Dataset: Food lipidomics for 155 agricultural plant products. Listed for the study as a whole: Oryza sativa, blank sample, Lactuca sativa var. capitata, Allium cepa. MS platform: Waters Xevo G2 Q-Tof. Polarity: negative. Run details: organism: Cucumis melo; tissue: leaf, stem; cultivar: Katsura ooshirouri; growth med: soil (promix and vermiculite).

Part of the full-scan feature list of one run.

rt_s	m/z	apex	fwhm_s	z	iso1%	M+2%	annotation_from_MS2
325	998.5527	1.6e3	4	-	-	-
325	868.6066	1.2e3	7	-	-	-
326	872.6787	2.4e3	4	1	40	-
326	999.5618	1.5e3	14	-	-	-
326	467.4479	2.3e3	5	1	45	-
326	888.6611	2.2e3	5	-	-	-
326	890.6801	7.5e2	4	-	-	-
327	158.9756	1.6e3	11	-	-	-
327	984.6466	1.3e3	5	1	71	-
327	702.5775	1.0e3	3	-	-	-
327	825.6626	8.1e2	3	-	-	-
327	862.6427	1.9e3	5	1	63	30
327	712.6131	1.0e3	4	-	-	-
327	729.5923	9.8e2	5	-	-	-
327	870.6669	7.0e3	5	-	-	-	C49H92NO11-
327	860.6378	3.3e3	5	-	-	-
327	984.6356	1.3e3	3	-	-	-
327	922.6291	1.1e3	4	1	47	39
327	712.6053	1.0e3	3	-	-	-
328	824.6700	1.7e3	4	-	-	-
328	887.6569	3.4e3	5	-	-	-
328	682.6013	1.0e3	4	-	-	-
328	671.4642	8.5e2	2	-	-	-
328	861.6444	1.7e3	4	-	-	-
328	729.6031	8.8e2	5	-	-	-
329	974.7169	1.8e3	6	1	61	-
329	765.6174	1.4e3	4	1	71	-
329	669.4505	8.7e2	12	-	-	-
330	795.5893	1.1e3	5	-	-	-
330	811.6207	2.5e3	3	1	50	15
330	867.6361	1.6e3	5	-	-	-
330	180.8403	7.8e2	6	-	-	-
330	868.6224	1.8e3	4	-	-	-
331	560.4737	9.4e2	5	-	-	-
331	559.4748	2.2e3	3	1	41	-
331	879.6388	1.3e3	6	-	-	-
331	902.6949	5.8e3	4	1	59	20
331	810.6034	2.1e3	4	-	-	-
331	1016.6740	1.1e3	4	1	63	-
331	857.6962	9.2e2	3	1	55	-
331	995.5785	9.1e2	6	1	68	101
331	954.6603	8.8e2	3	1	44	-
332	892.6668	3.7e3	4	1	58	47
332	919.6843	3.3e3	3	1	61	22
332	895.6641	1.1e3	3	-	-	-
333	798.6028	4.3e3	7	1	61	16
333	856.6875	1.6e3	5	-	-	-
333	489.4340	2.2e3	4	1	42	-
334	999.5638	9.2e2	7	1	84	55
334	868.6005	8.3e2	2	-	-	-
335	976.5525	2.7e3	6	-	-	-
335	178.8422	2.0e3	23	-	-	-
335	975.5630	1.7e3	7	-	-	-
335	952.5515	1.5e3	7	1	40	-
335	951.5461	1.5e3	5	-	-	-
335	1004.5478	8.6e2	4	-	-	-
335	199.8055	7.5e2	8	-	-	-
336	937.5357	7.2e4	6	1	78	43
336	954.5263	4.9e3	7	1	71	42
336	1051.5139	4.3e3	6	1	81	49
336	927.5074	1.9e3	8	1	92	74
336	571.4935	1.0e3	5	-	-	-
336	531.4434	7.6e2	5	1	54	-
337	978.5472	1.8e3	5	-	-	-
337	989.5442	1.4e3	7	-	-	-
337	219.8470	7.4e2	7	-	-	-
337	990.4973	7.4e2	5	-	-	-
338	990.5651	8.1e2	3	1	49	-
340	561.4900	2.3e3	4	-	-	-
340	881.6525	1.1e4	6	1	69	24
340	871.6268	2.1e3	5	1	44	53
340	898.6421	1.3e3	6	1	52	13
341	1053.7352	3.1e3	6	1	59	19
342	726.6266	1.2e4	6	1	48	15
342	743.6172	7.1e3	5	1	47	14
342	680.6207	6.3e3	5	1	36	10
342	716.5983	5.3e3	6	1	53	47
342	765.6438	1.0e3	5	-	-	-
344	840.6048	4.4e3	7	1	51	23
344	1025.7331	1.4e3	8	1	60	-
345	797.6174	7.3e2	7	-	-	-
346	870.7047	3.3e3	4	1	53	17
346	1030.6886	1.7e3	6	1	74	-
347	916.7094	9.1e3	6	1	52	-
347	824.6181	8.7e3	7	1	47	-	C47H88NO8P [M-H]-
347	423.4211	5.9e3	5	1	35	6
347	906.6837	4.9e3	6	1	62	48
347	933.6994	4.6e3	6	1	52	22
347	938.5487	1.3e3	3	-	-	-
348	869.6458	1.3e3	4	-	-	-
348	968.6697	9.6e2	5	1	66	-
349	176.8460	9.1e2	9	-	-	-
350	812.6199	2.0e3	6	1	59	16
351	495.4798	4.4e3	4	-	-	-
351	100.9337	1.7e3	29	1	14	-
351	197.8065	7.6e2	4	-	-	-
352	496.4825	1.5e3	4	-	-	-
352	859.6618	1.3e3	2	-	-	-
352	729.6527	7.7e2	2	-	-	-
353	847.6258	1.5e3	4	1	56	-
353	874.6400	1.1e3	3	-	-	-
353	1079.7432	1.0e3	4	1	81	-
353	745.6313	1.6e3	4	1	53	-
353	718.6167	1.3e3	4	1	41	-
353	842.6156	9.9e2	5	-	-	-
353	729.6434	9.4e2	6	-	-	-
353	857.6526	6.2e3	5	1	61	25
354	669.4545	1.1e3	8	1	29	-
354	682.6330	7.9e2	4	-	-	-
354	843.6155	7.7e2	3	-	-	-
355	575.5063	8.7e2	1	-	-	-
355	176.8460	1.0e3	7	-	-	-
356	701.6019	1.2e3	5	1	59	28
356	197.8087	1.0e3	4	-	-	-
356	780.6024	9.2e2	3	-	-	-
356	727.6218	2.6e3	5	-	-	-
356	898.7005	2.5e3	4	1	47	-
356	700.6072	1.6e3	5	-	-	-
356	757.6292	1.4e3	3	-	-	-
356	780.6111	1.1e3	3	-	-	-
356	915.6852	1.1e3	3	-	-	-
357	710.6309	7.3e3	4	1	53	15	C43H84NO6-
357	730.6075	1.5e3	4	-	-	-
357	749.6635	9.7e2	3	-	-	-
357	740.6404	1.9e3	4	1	47	15
357	694.6365	1.1e3	3	1	42	-
358	883.6673	7.0e3	5	1	61	22
358	1027.7481	2.2e3	6	1	57	-
358	900.6695	1.2e3	4	-	-	-
358	664.6250	9.0e2	3	-	-	-
359	873.6382	1.4e3	3	1	66	66
359	901.6587	7.4e2	7	1	89	-
359	495.4809	1.0e3	7	-	-	-
360	938.5488	7.5e2	9	-	-	-
360	740.6462	8.1e2	2	-	-	-
361	930.7252	1.4e3	5	1	62	-
361	885.6616	9.5e2	3	-	-	-
361	922.6992	8.4e2	4	-	-	-
361	838.6349	1.6e3	5	1	53	26
361	587.5063	2.8e3	5	1	36	12
361	845.6520	1.4e3	5	1	73	-
361	920.6992	1.2e3	5	1	55	-
361	176.8440	1.0e3	13	-	-	-
361	947.7121	8.9e2	3	1	77	22
363	826.6348	9.8e3	6	1	48	18	PE 42:2, C47H90NO8P [M-H]-
363	858.6543	9.3e2	4	-	-	-
365	437.4371	1.1e3	5	1	34	-
365	764.6117	2.2e3	15	-	-	-
366	559.4748	2.1e3	5	1	39	-
366	197.8063	8.0e2	10	-	-	-
366	509.4939	7.9e2	4	-	-	-
367	765.6168	1.4e3	10	-	-	-
367	713.6498	1.5e3	4	1	27	-
367	702.6205	1.1e3	5	1	67	-
368	869.5617	6.8e3	4	-	-	-
368	871.5689	1.9e3	4	-	-	-
368	712.6507	3.1e3	5	1	47	14
368	599.5267	1.2e3	5	-	-	-
368	871.6643	8.3e2	4	-	-	-
369	870.5681	4.3e3	5	-	-	-
369	100.9361	8.8e2	2	-	-	-
369	729.6403	1.2e3	4	-	-	-
370	589.5239	1.8e3	5	-	-	-
370	1004.7516	2.5e3	5	1	38	13
370	871.5755	1.1e3	3	-	-	-
371	725.6499	8.5e2	4	1	22	-
371	859.6703	8.2e3	6	1	54	16
371	1003.7472	4.7e3	4	-	-	-
371	851.6394	9.2e2	6	-	-	-
372	708.6546	1.7e3	3	1	44	-
372	744.6309	2.0e3	5	1	51	40
372	876.6601	9.9e2	7	-	-	-
373	849.6458	1.5e3	6	-	-	-
373	868.6339	1.3e3	5	-	-	-
373	771.6507	2.5e3	4	1	37	-
373	724.6494	9.4e2	5	-	-	-
374	754.6590	3.6e3	5	1	49	13
374	589.5142	9.7e2	2	-	-	-
374	180.8387	7.4e2	8	-	-	-
375	1029.7623	1.5e3	5	1	57	-
375	587.5055	1.3e3	4	-	-	-
375	852.6454	1.3e3	3	-	-	-
375	176.8407	9.8e2	2	-	-	-
376	852.6540	1.7e3	5	1	57	12
377	840.6480	1.9e3	4	-	-	-
377	853.6609	9.0e2	5	-	-	-
377	885.6857	1.7e3	8	-	-	-
377	176.8427	9.0e2	2	-	-	-
379	841.6570	1.3e3	5	-	-	-
379	195.8112	8.5e2	6	-	-	-
379	886.6924	1.1e3	6	-	-	-
379	870.5706	8.7e2	6	-	-	-
380	451.4540	6.3e3	4	1	35	7
380	197.8085	1.1e3	7	-	-	-
382	1057.7612	9.2e2	3	1	82	-
382	523.5118	4.0e3	5	1	43	7
383	1441.9240	1.2e3	9	-	-	-
384	195.8088	8.3e2	4	-	-	-
386	1005.7631	2.5e3	5	1	77	-
386	755.6555	9.0e2	3	1	68	-
387	738.6685	1.3e3	3	-	-	-
387	738.6608	1.4e3	5	1	72	17
387	1442.9229	1.0e3	10	-	-	-
388	768.6792	7.6e2	2	-	-	-
389	158.9756	1.4e3	33	1	15	-
391	855.6803	1.0e3	2	-	-	-
391	197.8094	9.0e2	7	-	-	-
392	854.6675	2.7e3	6	-	-	-
393	855.6728	1.8e3	5	1	27	-
395	587.5067	1.3e3	5	-	-	-
396	1031.7836	1.4e3	5	1	62	28
397	178.8427	1.7e3	15	-	-	-
397	588.5067	7.5e2	5	-	-	-
398	740.6823	7.6e2	4	-	-	-
398	669.4540	1.4e3	23	-	-	-
399	1443.9360	1.4e3	8	1	83	-
399	877.6742	8.0e2	4	1	62	-
399	887.6996	2.8e3	3	-	-	-
400	180.8402	9.1e2	20	-	-	-
401	888.7066	1.5e3	6	-	-	-
401	1444.9354	1.3e3	10	-	-	-
401	671.4689	8.0e2	4	-	-	-
405	669.4474	1.3e3	2	-	-	-
408	868.6800	9.3e2	3	1	51	-
409	180.8443	8.0e2	2	-	-	-
410	669.4562	1.1e3	5	-	-	-
413	195.8111	9.0e2	6	-	-	-
413	197.8086	1.1e3	7	-	-	-
413	180.8385	7.5e2	2	-	-	-
413	1446.9551	7.9e2	4	-	-	-
413	479.4851	6.4e3	5	1	39	-
414	551.5427	7.9e2	3	-	-	-
414	1445.9458	1.1e3	6	-	-	-
416	862.6206	3.8e3	4	1	71	-
416	864.6286	1.1e3	5	-	-	-
417	176.8434	1.7e3	3	-	-	-
418	671.4676	8.3e2	17	-	-	-
424	197.8051	8.8e2	3	-	-	-
427	180.8407	7.4e2	2	-	-	-
428	681.5587	1.0e3	3	-	-	-
428	197.8073	8.5e2	2	-	-	-
428	693.4527	8.4e2	23	-	-	-
429	493.5019	1.0e3	4	-	-	-
429	1447.9848	8.0e2	2	-	-	-
429	680.5580	1.2e3	5	-	-	-
430	669.4556	1.4e3	16	1	53	-
432	109.0406	8.4e2	38	-	-	-
434	694.4580	7.7e2	1	-	-	-
434	197.8076	9.2e2	5	-	-	-
434	180.8387	8.4e2	4	-	-	-
436	100.9336	1.8e3	14	-	-	-
436	669.4508	1.1e3	2	-	-	-
437	180.8407	9.7e2	6	-	-	-
441	180.8371	7.4e2	3	-	-	-
442	671.4664	1.1e3	13	1	28	-
443	507.5165	3.4e3	5	1	43	9
443	195.8109	1.3e3	4	-	-	-
446	671.4744	8.1e2	3	-	-	-
446	671.4654	9.6e2	2	-	-	-
447	158.9757	1.8e3	11	-	-	-
450	299.2027	7.8e2	3	-	-	-
456	178.8427	1.7e3	84	-	-	-
456	180.8403	1.3e3	4	-	-	-
456	219.8400	8.9e2	2	-	-	-
456	158.9767	1.2e3	7	-	-	-
457	176.8434	1.3e3	5	-	-	-
458	671.4676	1.2e3	8	-	-	-
459	195.8125	7.6e2	2	-	-	-
460	669.4535	1.6e3	18	-	-	-
461	195.8093	9.2e2	2	-	-	-
466	197.8080	1.2e3	9	-	-	-
468	109.0409	1.3e3	6	-	-	-
470	670.4587	7.3e2	5	-	-	-
473	748.6180	8.1e3	7	1	61	23
473	747.6088	7.7e2	4	-	-	-
475	670.4576	8.2e2	4	-	-	-
475	693.4491	1.0e3	2	-	-	-
478	180.8394	7.7e2	2	-	-	-
480	195.8104	7.6e2	4	-	-	-
482	195.8122	8.1e2	7	-	-	-
483	197.8088	9.3e2	7	-	-	-
485	669.4486	1.3e3	8	-	-	-
487	671.4607	8.1e2	6	-	-	-
488	693.4457	8.6e2	4	-	-	-
488	180.8405	7.4e2	12	-	-	-
491	158.9765	1.1e3	18	-	-	-
491	176.8442	1.3e3	31	-	-	-
493	178.8427	1.5e3	6	-	-	-
494	197.8063	7.4e2	3	-	-	-
494	693.4427	8.6e2	5	1	64	-
494	195.8125	7.9e2	16	-	-	-
495	671.4698	9.4e2	5	-	-	-
498	669.4504	1.4e3	8	-	-	-
501	158.9761	1.3e3	16	-	-	-
503	180.8415	8.9e2	12	-	-	-
504	109.0417	1.1e3	5	-	-	-
505	180.8412	7.7e2	3	-	-	-
506	671.4668	1.0e3	9	-	-	-
507	299.1986	8.7e2	2	-	-	-
508	669.4514	1.7e3	5	-	-	-
508	693.4482	7.7e2	4	-	-	-
508	197.8093	1.1e3	13	-	-	-
509	671.4587	7.7e2	2	1	50	-
511	691.4382	7.7e2	5	-	-	-
513	937.5291	7.3e2	2	-	-	-
513	109.0409	8.3e2	10	-	-	-
514	195.8122	8.7e2	11	-	-	-
515	197.8084	1.1e3	7	-	-	-
519	178.8431	1.7e3	25	-	-	-
519	299.2023	7.3e2	4	-	-	-
520	180.8393	9.4e2	8	-	-	-
522	197.8089	7.4e2	2	-	-	-
524	938.5386	8.4e2	1	1	22	-
524	937.5427	7.4e2	3	-	-	-
527	671.4643	1.0e3	5	1	47	-
529	176.8444	1.2e3	27	-	-	-
529	671.4713	8.8e2	2	-	-	-
535	158.9763	1.4e3	20	-	-	-
536	176.8442	1.4e3	26	-	-	-
537	180.8413	1.0e3	3	-	-	-
540	197.8077	1.1e3	2	-	-	-
540	180.8406	1.1e3	11	-	-	-
542	671.4675	8.4e2	7	-	-	-
543	691.4355	7.8e2	2	-	-	-
548	197.8102	7.3e2	3	-	-	-
552	671.4668	1.2e3	5	-	-	-
557	975.8108	1.0e3	7	-	-	-
559	974.8141	1.5e3	8	-	-	-
560	299.2012	8.0e2	4	-	-	-
561	691.4337	7.6e2	4	-	-	-
562	299.2047	7.8e2	8	-	-	-
562	176.8443	1.4e3	23	-	-	-
566	178.8428	2.0e3	69	-	-	-
568	197.8089	8.6e2	7	-	-	-
569	109.0407	1.0e3	10	-	-	-
570	671.4602	1.1e3	4	-	-	-
572	693.4547	9.8e2	1	-	-	-
572	669.4434	1.2e3	6	-	-	-
574	180.8406	1.1e3	5	-	-	-
580	180.8409	9.4e2	7	-	-	-
583	176.8477	1.3e3	2	-	-	-
584	693.4558	7.4e2	3	-	-	-
585	671.4672	8.1e2	7	-	-	-
587	691.4359	7.8e2	3	-	-	-
588	1002.8390	9.8e2	4	-	-	-
589	669.4504	1.5e3	16	1	26	-
598	176.8439	1.3e3	26	-	-	-
599	299.2010	9.2e2	3	-	-	-
601	669.4555	1.3e3	2	-	-	-
602	180.8414	1.2e3	1	-	-	-
602	299.2041	9.8e2	6	-	-	-
603	669.4476	1.1e3	11	1	51	-
605	180.8425	8.5e2	3	-	-	-
608	671.4674	7.4e2	2	-	-	-
610	693.4450	8.4e2	5	-	-	-
619	176.8447	1.2e3	15	-	-	-
622	180.8410	1.0e3	11	-	-	-
623	671.4684	8.0e2	6	-	-	-
625	180.8405	1.0e3	6	-	-	-
629	693.4489	7.7e2	4	-	-	-
629	691.4340	7.5e2	2	-	-	-
634	938.5418	8.3e2	2	1	40	-
634	951.5147	8.0e2	1	-	-	-
634	158.9728	8.4e2	4	-	-	-
636	158.9763	9.5e2	18	-	-	-
637	219.8456	7.5e2	2	-	-	-
637	178.8430	2.2e3	47	-	-	-
639	197.8084	7.8e2	16	-	-	-
641	180.8416	9.8e2	19	-	-	-
643	693.4504	9.4e2	3	-	-	-
643	671.4660	7.5e2	6	-	-	-
645	669.4578	7.6e2	2	-	-	-
647	178.8429	2.1e3	33	-	-	-
650	180.8410	9.0e2	5	-	-	-
652	669.4561	1.2e3	9	-	-	-
652	299.2046	7.8e2	3	-	-	-
657	109.0411	9.6e2	10	-	-	-
658	669.4523	1.0e3	8	-	-	-
658	180.8426	9.2e2	6	-	-	-
659	176.8439	1.3e3	28	-	-	-
663	669.4537	1.2e3	29	1	44	-
665	693.4431	7.8e2	3	-	-	-
667	176.8463	1.1e3	3	-	-	-
670	180.8406	1.0e3	14	-	-	-
674	109.0404	1.1e3	1	-	-	-
677	109.0407	9.3e2	10	-	-	-
677	937.5394	1.5e3	2	1	72	48
677	952.5083	7.6e2	2	1	47	-
680	671.4686	7.8e2	5	-	-	-
683	322.7152	7.6e2	2	-	-	-
684	180.8397	1.2e3	25	-	-	-
684	178.8427	2.1e3	15	-	-	-
684	176.8456	8.9e2	2	-	-	-
689	158.9766	1.0e3	4	-	-	-
692	158.9750	1.1e3	9	-	-	-
695	669.4517	1.2e3	9	-	-	-
700	695.4619	7.6e2	2	-	-	-
703	176.8432	1.3e3	32	-	-	-
708	197.8082	7.6e2	2	-	-	-
709	180.8402	9.0e2	6	-	-	-
